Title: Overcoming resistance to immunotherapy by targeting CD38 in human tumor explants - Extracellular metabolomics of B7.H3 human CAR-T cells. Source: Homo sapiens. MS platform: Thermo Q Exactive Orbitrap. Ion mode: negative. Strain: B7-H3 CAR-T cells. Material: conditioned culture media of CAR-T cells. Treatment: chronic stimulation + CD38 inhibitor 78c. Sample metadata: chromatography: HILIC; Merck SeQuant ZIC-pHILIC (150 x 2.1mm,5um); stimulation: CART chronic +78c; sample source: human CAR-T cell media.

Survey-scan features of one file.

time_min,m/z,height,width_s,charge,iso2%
3.19,177.018,4.1e5,14,-,-
3.21,176.038,1.6e6,22,1,8
3.21,154.014,1.6e6,14,1,-
3.21,110.024,6.2e5,18,-,-
3.21,365.081,3.7e5,17,-,-
3.21,707.107,3.7e5,10,1,-
3.23,729.088,2.8e6,13,1,12
3.23,353.025,1.7e6,16,-,-
3.23,705.160,1.3e6,14,1,16
3.23,353.078,7.2e5,14,1,-
3.23,391.004,5.8e5,18,-,-
3.23,648.999,3.9e5,10,-,-
3.25,83.014,2.3e6,5,-,-
3.25,226.017,3.5e5,14,-,-
3.25,79.957,3.2e5,16,-,-
3.25,214.035,2.7e5,17,-,-
3.27,369.043,4.3e5,18,-,-
3.29,210.088,6.7e5,53,-,-
3.31,189.067,1.2e6,34,2,-
3.34,242.012,7.0e5,12,1,-
3.34,119.035,4.7e5,50,-,-
3.34,152.986,2.7e5,12,-,-
3.36,166.998,2.2e6,13,-,-
3.36,257.114,1.5e6,22,1,-
3.36,132.056,1.3e6,5,-,-
3.36,232.924,1.3e6,5,-,-
3.36,121.052,1.0e6,5,-,-
3.36,257.030,1.0e6,13,-,-
3.36,264.087,7.1e5,21,1,-
3.36,144.066,7.0e5,24,-,-
3.36,171.067,7.0e5,6,-,-
3.36,223.024,6.2e5,19,-,-
3.36,379.142,6.0e5,34,1,-
3.36,130.041,4.6e5,5,-,-
3.36,228.931,4.5e5,73,-,-
3.36,300.108,2.9e5,14,-,-
3.36,194.939,2.8e5,5,-,-
3.36,247.063,2.8e5,13,-,-
3.38,203.002,3.4e5,13,-,-
3.42,89.024,8.4e5,14,-,-
3.44,135.030,8.8e5,10,-,-
3.44,161.009,3.6e5,12,-,-
3.44,71.014,3.5e5,45,-,-
3.46,124.991,6.2e5,13,-,-
3.50,217.035,2.4e6,15,1,-
3.52,183.066,2.9e6,13,1,-
3.52,168.030,4.3e5,20,-,-
3.56,284.041,3.9e5,20,-,-
3.60,232.924,2.8e6,5,-,-
3.60,159.067,2.7e6,5,-,-
3.60,107.025,2.5e6,5,-,-
3.60,151.051,2.5e6,43,-,-
3.60,149.047,2.4e6,5,-,-
3.60,83.025,2.3e6,5,-,-
3.60,125.035,2.2e6,5,-,-
3.60,150.067,2.2e6,5,-,-
3.60,120.056,2.1e6,5,-,-
3.60,152.046,2.1e6,5,-,-
3.60,124.051,2.1e6,5,-,-
3.60,147.067,2.1e6,5,-,-
3.60,82.041,2.1e6,5,-,-
3.60,202.073,2.0e6,5,-,-
3.60,145.014,2.0e6,31,-,-
3.60,137.035,2.0e6,5,-,-
3.60,161.047,1.9e6,5,-,-
3.60,91.030,1.9e6,5,-,-
3.60,189.078,1.9e6,6,-,-
3.60,162.067,1.9e6,6,-,-
3.60,90.010,1.9e6,5,-,-
3.60,186.078,1.8e6,5,-,-
3.60,177.078,1.8e6,7,-,-
3.60,255.088,1.8e6,20,1,-
3.60,133.041,1.8e6,5,-,-
3.60,187.062,1.8e6,5,-,-
3.60,166.062,1.7e6,5,-,-
3.60,130.041,1.7e6,5,-,-
3.60,119.025,1.7e6,5,-,-
3.60,100.985,1.7e6,174,-,-
3.60,110.036,1.7e6,5,-,-
3.60,92.025,1.6e6,7,-,-
3.60,164.046,1.6e6,12,-,-
3.60,139.051,1.5e6,5,-,-
3.60,150.031,1.5e6,7,-,-
3.60,172.062,1.5e6,5,-,-
3.60,97.041,1.5e6,5,-,-
3.60,113.035,1.5e6,5,-,-
3.60,184.062,1.4e6,5,-,-
3.60,198.078,1.4e6,5,-,-
3.60,160.051,1.4e6,7,-,-
3.60,173.046,1.4e6,5,-,-
3.60,93.009,1.3e6,5,-,-
3.60,123.020,1.3e6,5,-,-
3.60,138.067,1.3e6,10,-,-
3.60,146.036,1.3e6,8,-,-
3.60,214.073,1.2e6,7,-,-
3.60,117.020,1.2e6,5,-,-
3.60,120.020,1.2e6,5,-,-
3.60,173.083,1.2e6,6,-,-
3.60,111.056,1.2e6,12,-,-
3.60,201.078,1.1e6,5,-,-
3.60,158.047,1.1e6,5,-,-
3.60,154.947,1.1e6,5,-,-
3.60,154.062,1.1e6,6,-,-
3.60,255.098,1.1e6,19,1,-
3.60,200.057,1.0e6,5,-,-
3.60,188.057,1.0e6,5,-,-
3.60,127.051,1.0e6,7,-,-
3.60,225.089,1.0e6,5,-,-
3.60,200.094,9.9e5,5,-,-
3.60,227.067,9.2e5,13,-,-
3.60,105.046,9.1e5,6,-,-
3.60,228.089,8.9e5,6,-,-
3.60,99.020,8.8e5,5,-,-
3.60,167.046,8.8e5,7,-,-
3.60,81.046,8.8e5,5,-,-
3.60,96.009,8.5e5,5,-,-
3.60,176.046,8.5e5,7,-,-
3.60,162.031,8.4e5,5,-,-
3.60,144.056,8.2e5,7,-,-
3.60,147.030,8.2e5,5,-,-
3.60,188.002,8.2e5,17,-,-
3.60,159.031,8.1e5,7,-,-
3.60,114.019,8.0e5,5,-,-
3.60,126.019,8.0e5,13,-,-
3.60,112.040,8.0e5,9,-,-
3.60,174.078,7.9e5,5,-,-
3.60,165.041,7.8e5,5,-,-
3.60,193.061,7.7e5,27,-,-
3.60,116.025,7.6e5,7,-,-
3.60,135.020,7.5e5,6,-,-
3.60,153.030,7.5e5,5,-,-
3.60,281.089,7.3e5,15,-,-
3.60,210.078,7.3e5,6,-,-
3.60,203.057,7.2e5,6,-,-
3.60,241.084,7.2e5,6,-,-
3.60,149.035,7.2e5,5,-,-
3.60,370.869,7.1e5,7,-,-
3.60,310.902,7.0e5,7,-,-
3.60,213.089,6.9e5,6,-,-
3.60,165.067,6.6e5,22,-,-
3.60,212.094,6.6e5,5,-,-
3.60,167.057,6.4e5,5,-,-
3.60,185.083,6.4e5,8,-,-
3.60,229.083,6.4e5,5,-,-
3.60,158.036,6.4e5,5,-,-
3.60,189.041,6.3e5,5,-,-
3.60,207.088,6.2e5,5,-,-
3.60,219.088,6.2e5,5,-,-
3.60,232.064,6.0e5,24,-,-
3.60,292.891,5.9e5,7,-,-
3.60,226.072,5.9e5,5,-,-
3.60,196.062,5.8e5,6,-,-
3.60,86.025,5.7e5,5,-,-
3.60,237.089,5.4e5,6,-,-
3.60,185.046,5.3e5,5,-,-
3.60,194.940,5.2e5,6,-,-
3.60,199.073,5.1e5,5,-,-
3.60,203.019,5.1e5,19,-,-
3.60,223.073,4.9e5,5,-,-
3.60,139.015,4.8e5,6,-,-
3.60,173.957,4.7e5,5,-,-
3.60,253.084,4.7e5,8,-,-
3.60,122.967,4.6e5,140,-,-
3.60,82.030,4.5e5,5,-,-
3.60,247.543,4.4e5,21,-,-
3.60,165.030,4.2e5,6,-,-
3.60,215.093,4.2e5,6,-,-
3.60,208.073,4.1e5,5,-,-
3.60,240.099,4.0e5,10,-,-
3.60,88.004,3.9e5,5,-,-
3.60,227.104,3.9e5,6,-,-
3.60,188.093,3.8e5,5,-,-
3.60,143.035,3.7e5,23,-,-
3.60,256.082,3.7e5,12,-,-
3.60,225.051,3.6e5,28,-,-
3.60,116.035,3.5e5,5,-,-
3.60,144.020,3.4e5,5,-,-
3.60,183.041,3.4e5,21,-,-
3.60,144.012,3.4e5,16,-,-
3.60,287.088,3.4e5,6,-,-
3.60,197.057,3.2e5,6,-,-
3.60,233.924,3.2e5,7,-,-
3.60,285.110,3.2e5,6,-,-
3.60,248.973,3.1e5,152,-,-
3.60,188.939,3.0e5,73,-,-
3.60,239.068,2.8e5,8,-,-
3.60,266.067,2.7e5,7,-,-
3.65,87.045,2.5e6,21,-,-
3.67,243.050,7.3e5,20,1,-
3.67,221.030,4.6e5,30,-,-
3.67,165.055,3.6e5,17,-,-
3.67,299.040,3.5e5,23,-,-
3.67,357.044,2.7e5,19,-,-
3.69,178.047,2.3e6,29,2,-
3.69,138.056,1.0e6,24,-,-
3.73,122.061,3.3e5,16,-,-
3.75,345.126,4.2e5,12,-,-
3.77,211.072,2.1e6,19,1,-
3.77,194.045,1.4e6,16,-,-
3.77,251.912,2.9e5,16,-,-
3.77,359.042,2.7e5,9,-,-
3.79,101.024,2.5e6,10,1,-
3.79,73.029,6.7e5,12,-,-
3.79,158.028,3.1e5,24,-,-
3.81,111.008,2.9e6,12,1,-
3.81,227.997,2.5e6,15,1,5
3.81,154.014,2.0e6,17,1,-
3.81,166.051,1.9e6,16,1,-
3.81,204.033,1.8e6,21,-,-
3.81,228.051,1.1e6,30,1,-
3.81,124.004,6.2e5,16,-,-
3.81,126.056,5.3e5,24,-,-
3.81,232.119,3.2e5,32,-,-
3.83,182.045,1.2e6,29,-,-
3.83,203.002,1.0e6,13,-,-
3.83,136.040,7.1e5,31,-,-
3.83,115.003,6.7e5,32,-,-
3.83,248.997,5.9e5,19,-,-
3.83,247.045,4.3e5,28,-,-
3.83,204.051,3.2e5,27,-,-
3.85,99.009,2.0e6,13,-,-
3.85,177.022,1.4e6,21,-,-
3.85,180.030,1.1e6,24,1,-
3.85,132.056,9.8e5,7,-,-
3.85,121.052,7.5e5,8,-,-
3.85,232.924,7.0e5,7,-,-
3.85,128.017,4.2e5,22,-,-
3.85,194.049,4.2e5,23,-,-
3.89,357.101,1.9e6,30,1,-
3.91,185.009,7.8e5,17,-,-
3.91,218.067,5.7e5,15,-,-
3.92,96.977,7.5e5,222,-,-
3.92,198.991,5.1e5,13,-,-
3.96,199.024,7.8e5,17,1,-
3.96,224.020,4.7e5,13,-,-
3.96,213.051,2.9e5,22,-,-
3.98,192.033,6.8e5,39,-,-
3.98,164.035,4.1e5,30,-,-
3.98,117.019,4.1e5,13,-,-
3.98,118.041,3.9e5,7,-,-
3.98,120.056,3.1e5,16,-,-
4.00,333.091,2.1e6,33,1,7
4.00,157.077,9.8e5,29,-,-
4.00,121.052,6.1e5,6,-,-
4.00,136.051,4.6e5,6,-,-
4.00,225.088,4.0e5,40,-,-
4.00,241.046,3.9e5,24,-,-
4.00,258.061,3.9e5,35,-,-
4.00,108.020,3.8e5,6,-,-
4.00,429.027,2.7e5,27,-,-
4.02,169.061,1.8e6,28,1,-
4.02,589.161,8.8e5,24,1,-
4.02,295.039,5.5e5,20,-,-
4.02,247.033,5.5e5,27,-,-
4.02,252.087,4.7e5,27,-,-
4.04,211.061,2.7e5,22,-,-
4.06,355.074,4.8e5,28,-,-
4.06,188.092,3.8e5,35,-,-
4.08,103.040,2.1e6,6,-,-
4.08,127.003,1.9e6,20,1,-
4.08,132.056,8.5e5,5,-,-
4.08,186.040,6.7e5,23,-,-
4.08,148.051,6.3e5,5,-,-
4.08,133.052,5.1e5,5,-,-
4.10,152.035,6.8e5,25,-,-
4.10,222.077,5.3e5,27,-,-
4.12,245.030,2.3e6,21,-,-
4.12,212.002,2.1e6,15,1,5
4.12,181.995,5.6e5,14,-,-
4.12,354.987,4.4e5,24,-,-
4.14,249.062,2.2e6,16,1,-
4.14,183.077,2.2e6,36,1,-
4.14,135.031,4.4e5,13,-,-
4.16,158.045,9.3e5,27,-,-
4.16,196.025,3.9e5,39,-,-
4.17,230.066,2.2e6,15,1,-
4.17,486.136,4.0e5,15,-,-
4.17,383.091,3.6e5,36,-,-
4.17,246.033,2.7e5,22,-,-
4.19,161.045,6.8e5,27,-,-
4.19,479.196,6.4e5,46,1,-
4.19,256.093,3.6e5,18,-,-
4.19,437.013,2.9e5,29,-,-
4.21,134.061,1.9e6,8,-,-
4.21,133.040,6.9e5,35,-,-
4.21,243.098,2.7e5,36,-,-
4.25,111.008,2.9e6,12,1,-
4.25,297.084,3.2e5,39,-,-
4.25,311.040,2.7e5,17,-,-
4.27,291.089,6.3e5,13,-,-
4.29,257.030,7.2e5,20,-,-
4.29,438.134,5.7e5,59,-,-
4.29,188.002,2.7e5,21,-,-
4.31,134.061,2.7e6,14,1,-
4.31,75.008,1.8e6,13,-,-
4.31,242.012,1.0e6,15,1,-
4.33,154.998,1.7e6,17,-,-
4.33,389.091,1.1e6,25,1,-
4.33,285.024,1.1e6,18,1,-
4.33,153.990,4.7e5,18,-,-
4.33,131.071,4.5e5,22,-,-
4.33,198.040,3.7e5,32,-,-
4.33,238.035,3.7e5,25,-,-
4.35,132.056,9.7e5,9,-,-
4.35,121.052,8.5e5,9,-,-
4.35,171.067,5.7e5,14,-,-
4.35,241.035,4.9e5,20,-,-
4.35,133.052,4.8e5,17,-,-
4.35,118.041,4.5e5,17,-,-
4.35,124.040,3.9e5,58,-,-
4.35,162.067,3.7e5,13,-,-
4.35,160.061,3.6e5,31,-,-
4.35,187.062,3.2e5,8,-,-
4.35,147.067,3.2e5,12,-,-
4.35,164.046,2.9e5,9,-,-
4.35,150.067,2.7e5,29,-,-
4.37,463.117,8.6e5,31,1,-
4.37,394.964,5.8e5,24,-,-
4.37,685.203,5.7e5,23,1,-
4.37,395.065,3.5e5,45,-,-
4.37,86.025,3.1e5,33,-,-
4.39,141.067,1.4e6,17,1,-
4.39,474.172,6.2e5,15,-,-
4.39,345.065,4.5e5,12,-,-
4.39,132.012,4.3e5,25,-,-
4.39,146.908,3.2e5,15,-,-
4.39,270.061,3.0e5,53,-,-
4.41,288.108,2.4e6,18,-,-
4.41,103.003,8.7e5,20,-,-
4.42,408.105,7.9e5,14,-,-
4.42,228.138,5.0e5,37,-,-
4.42,360.156,3.1e5,38,-,-
4.44,277.017,1.1e6,10,1,-
4.44,172.061,5.6e5,39,-,-
4.44,240.085,3.6e5,37,-,-
4.46,351.076,2.8e5,34,-,-
4.46,289.111,2.8e5,17,-,-
4.46,659.222,2.8e5,13,-,-
4.50,232.924,8.5e5,5,-,-
4.50,121.052,7.2e5,5,-,-
4.50,122.036,6.2e5,5,-,-
4.50,148.051,5.7e5,5,-,-
4.50,136.051,4.8e5,7,-,-
4.50,171.067,4.4e5,7,-,-
4.50,175.061,4.3e5,44,-,-
4.50,159.067,3.8e5,11,-,-
4.50,186.078,2.9e5,9,-,-
4.50,177.078,2.7e5,7,-,-
4.52,132.056,1.1e6,3,-,-
4.52,145.052,9.4e5,6,-,-
4.52,296.100,6.4e5,34,-,-
4.52,163.062,6.2e5,6,-,-
4.52,188.062,4.9e5,48,-,-
4.52,218.563,4.2e5,39,-,-
4.52,118.041,4.0e5,6,-,-
4.52,389.058,3.8e5,61,-,-
4.52,158.061,3.2e5,56,-,-
4.52,173.082,2.9e5,5,-,-
4.52,241.083,2.7e5,32,-,-
4.52,215.067,2.7e5,40,-,-
4.54,211.024,5.5e5,14,-,-
4.54,157.087,4.6e5,37,-,-
4.54,215.056,3.4e5,32,-,-
4.56,137.072,2.3e6,54,1,-
4.56,112.040,6.7e5,14,-,-
4.56,155.082,5.8e5,10,-,-
4.56,143.976,4.7e5,25,-,-
4.56,103.999,3.6e5,151,-,-
4.56,146.082,3.3e5,37,-,-
4.56,177.040,3.1e5,33,-,-
4.58,543.109,1.4e6,14,1,-
4.58,236.092,1.2e6,36,1,-
4.60,144.103,6.9e5,17,-,-
4.60,113.048,4.7e5,15,-,-
4.60,315.035,4.4e5,29,-,-
4.60,225.040,3.1e5,31,-,-
4.60,218.054,2.8e5,31,-,-
4.62,391.014,4.5e5,21,-,-
4.63,115.070,1.2e6,11,-,-
4.63,227.019,1.1e6,25,1,-
4.63,329.093,9.0e5,61,1,-
4.65,509.077,1.4e6,22,-,-
4.65,145.014,1.2e6,20,-,-
4.65,232.924,8.9e5,5,-,-
4.65,154.947,7.9e5,5,-,-
4.65,121.052,7.4e5,5,-,-
4.65,202.072,6.4e5,39,-,-
4.65,309.022,5.9e5,16,-,-
4.65,269.030,5.2e5,28,-,-
4.65,164.058,5.2e5,25,-,-
4.65,443.063,5.0e5,10,-,-
4.65,130.041,3.2e5,5,-,-
4.65,231.141,3.1e5,55,-,-
4.65,433.062,2.8e5,22,-,-
4.67,110.975,2.7e6,18,-,-
4.67,243.050,2.6e6,24,1,-
4.67,641.155,7.7e5,28,-,-
4.67,349.077,3.6e5,32,-,-
4.69,115.003,1.2e6,28,-,-
4.69,219.051,3.5e5,30,-,-
